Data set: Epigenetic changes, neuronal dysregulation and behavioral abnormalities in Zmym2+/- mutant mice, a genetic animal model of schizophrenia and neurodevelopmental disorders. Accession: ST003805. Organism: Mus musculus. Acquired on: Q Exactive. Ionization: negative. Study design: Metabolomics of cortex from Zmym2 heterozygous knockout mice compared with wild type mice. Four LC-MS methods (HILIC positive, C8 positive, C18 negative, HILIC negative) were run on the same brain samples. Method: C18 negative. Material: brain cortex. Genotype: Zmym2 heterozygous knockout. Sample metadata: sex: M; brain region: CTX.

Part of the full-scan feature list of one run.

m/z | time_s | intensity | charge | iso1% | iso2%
109.004 | 416 | 1.0e6 | - | - | -
140.986 | 416 | 7.3e5 | - | - | -
146.962 | 416 | 3.7e5 | - | - | -
122.976 | 417 | 1.0e6 | - | - | -
226.986 | 417 | 4.7e5 | - | - | -
122.976 | 418 | 9.8e5 | - | - | -
87.925 | 418 | 5.5e5 | - | - | -
208.976 | 418 | 3.2e5 | 1 | 7 | -
109.004 | 418 | 9.5e5 | - | - | -
88.988 | 419 | 6.5e5 | - | - | -
198.991 | 420 | 3.6e5 | - | - | -
112.986 | 420 | 1.3e6 | - | - | -
109.004 | 420 | 1.2e6 | - | - | -
122.976 | 420 | 1.0e6 | - | - | -
88.988 | 420 | 7.7e5 | - | - | -
140.986 | 420 | 7.3e5 | - | - | -
98.956 | 420 | 7.1e5 | - | - | -
87.925 | 420 | 5.6e5 | - | - | -
103.920 | 420 | 4.6e5 | - | - | -
138.970 | 420 | 4.2e5 | - | - | -
134.894 | 420 | 3.2e5 | - | - | -
150.963 | 421 | 3.0e5 | - | - | -
122.976 | 422 | 9.3e5 | - | - | -
109.004 | 422 | 9.4e5 | - | - | -
109.004 | 423 | 9.6e5 | - | - | -
98.956 | 423 | 6.3e5 | - | - | -
112.986 | 424 | 1.2e6 | - | - | -
89.024 | 425 | 1.3e6 | - | - | -
112.986 | 425 | 1.2e6 | - | - | -
109.004 | 425 | 1.1e6 | - | - | -
122.976 | 425 | 9.9e5 | - | - | -
117.929 | 425 | 5.9e5 | - | - | -
98.956 | 426 | 7.0e5 | - | - | -
112.986 | 429 | 1.2e6 | - | - | -
109.004 | 429 | 1.0e6 | - | - | -
88.988 | 429 | 7.0e5 | - | - | -
146.962 | 429 | 3.8e5 | - | - | -
98.956 | 429 | 6.8e5 | - | - | -
140.986 | 429 | 6.7e5 | - | - | -
117.929 | 429 | 6.1e5 | - | - | -
87.925 | 429 | 5.8e5 | - | - | -
103.920 | 429 | 4.3e5 | - | - | -
98.956 | 431 | 6.3e5 | - | - | -
156.996 | 431 | 4.9e5 | - | - | -
215.129 | 431 | 3.7e5 | - | - | -
122.976 | 431 | 9.6e5 | - | - | -
112.985 | 432 | 1.2e6 | - | - | -
103.920 | 432 | 4.3e5 | - | - | -
87.925 | 432 | 5.1e5 | - | - | -
112.986 | 434 | 1.1e6 | - | - | -
138.970 | 437 | 3.6e5 | - | - | -
405.010 | 437 | 7.7e5 | 1 | 23 | -
265.071 | 438 | 5.4e5 | - | - | -
112.986 | 439 | 1.2e6 | - | - | -
87.925 | 439 | 5.2e5 | - | - | -
89.024 | 440 | 1.3e6 | - | - | -
88.988 | 441 | 7.3e5 | - | - | -
146.962 | 441 | 3.4e5 | - | - | -
174.956 | 441 | 2.0e6 | - | - | -
112.986 | 441 | 1.4e6 | 1 | 3 | -
109.004 | 441 | 1.3e6 | - | - | -
122.976 | 441 | 1.0e6 | - | - | -
231.894 | 441 | 7.7e5 | - | - | -
98.956 | 441 | 7.5e5 | - | - | -
87.925 | 441 | 5.7e5 | - | - | -
187.905 | 441 | 5.5e5 | - | - | -
117.019 | 441 | 4.1e5 | - | - | -
138.970 | 441 | 4.1e5 | - | - | -
143.915 | 441 | 3.1e5 | - | - | -
88.988 | 442 | 6.3e5 | - | - | -
146.962 | 443 | 3.4e5 | - | - | -
112.986 | 443 | 1.2e6 | - | - | -
98.956 | 443 | 7.2e5 | - | - | -
122.976 | 444 | 9.2e5 | - | - | -
88.988 | 444 | 6.6e5 | - | - | -
140.986 | 444 | 7.1e5 | - | - | -
146.962 | 445 | 3.4e5 | - | - | -
112.986 | 447 | 1.1e6 | - | - | -
122.976 | 447 | 9.1e5 | - | - | -
112.986 | 448 | 1.2e6 | - | - | -
242.176 | 449 | 2.4e6 | 1 | 14 | -
98.956 | 449 | 6.6e5 | - | - | -
117.929 | 449 | 6.5e5 | - | - | -
98.956 | 450 | 5.7e5 | - | - | -
87.925 | 452 | 5.3e5 | - | - | -
88.988 | 452 | 6.0e5 | - | - | -
138.970 | 452 | 4.0e5 | - | - | -
112.986 | 453 | 1.1e6 | - | - | -
140.986 | 453 | 6.2e5 | - | - | -
122.976 | 453 | 9.5e5 | - | - | -
146.962 | 453 | 3.3e5 | - | - | -
98.956 | 453 | 6.9e5 | - | - | -
88.988 | 453 | 5.9e5 | - | - | -
146.962 | 455 | 3.0e5 | - | - | -
140.986 | 455 | 5.7e5 | - | - | -
122.976 | 455 | 9.2e5 | - | - | -
112.986 | 456 | 1.1e6 | - | - | -
88.988 | 457 | 6.1e5 | - | - | -
88.988 | 459 | 6.1e5 | - | - | -
112.986 | 459 | 1.2e6 | - | - | -
